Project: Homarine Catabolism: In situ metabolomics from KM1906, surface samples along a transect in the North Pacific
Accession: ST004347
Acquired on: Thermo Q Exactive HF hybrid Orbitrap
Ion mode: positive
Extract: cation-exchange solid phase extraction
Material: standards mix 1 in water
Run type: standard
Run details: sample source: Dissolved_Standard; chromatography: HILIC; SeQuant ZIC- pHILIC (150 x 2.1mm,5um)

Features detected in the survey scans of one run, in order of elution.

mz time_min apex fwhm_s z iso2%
202.144 13.26 2.6e4 7 - -
111.067 13.26 2.5e4 22 - -
413.988 13.27 3.6e4 127 - -
397.915 13.27 2.8e4 17 - -
60.058 13.29 1.0e5 10 - -
200.983 13.29 3.2e4 25 - -
197.017 13.29 2.5e4 19 - -
216.196 13.30 2.8e4 23 - -
123.077 13.32 5.5e4 22 - -
218.937 13.32 3.2e4 33 - -
204.123 13.32 2.6e4 17 - -
172.170 13.32 2.5e4 13 - -
154.086 13.32 2.4e4 30 - -
190.050 13.34 6.3e4 383 - -
151.148 13.34 2.7e4 32 - -
284.295 13.34 2.4e4 34 - -
294.952 13.34 2.4e4 12 - -
208.128 13.34 2.4e4 62 - -
335.094 13.35 6.1e4 14 - -
147.080 13.35 2.9e4 19 - -
164.067 13.35 2.6e4 21 - -
125.091 13.35 2.5e4 71 - -
396.917 13.37 7.0e4 57 - -
449.078 13.37 5.9e4 11 - -
144.928 13.37 4.8e4 28 - -
297.138 13.37 3.4e4 12 - -
319.121 13.37 3.2e4 10 - -
189.113 13.37 2.9e4 14 - -
357.076 13.37 2.8e4 12 - -
355.260 13.38 3.5e4 28 - -
341.103 13.38 2.9e4 10 - -
186.186 13.38 2.7e4 30 - -
227.257 13.38 2.6e4 19 - -
293.135 13.40 4.6e4 16 - -
142.948 13.40 3.2e4 51 - -
112.076 13.40 2.8e4 50 - -
300.192 13.40 2.5e4 7 - -
331.036 13.41 9.7e4 17 - -
234.918 13.41 5.1e4 56 - -
275.143 13.41 4.3e4 33 - -
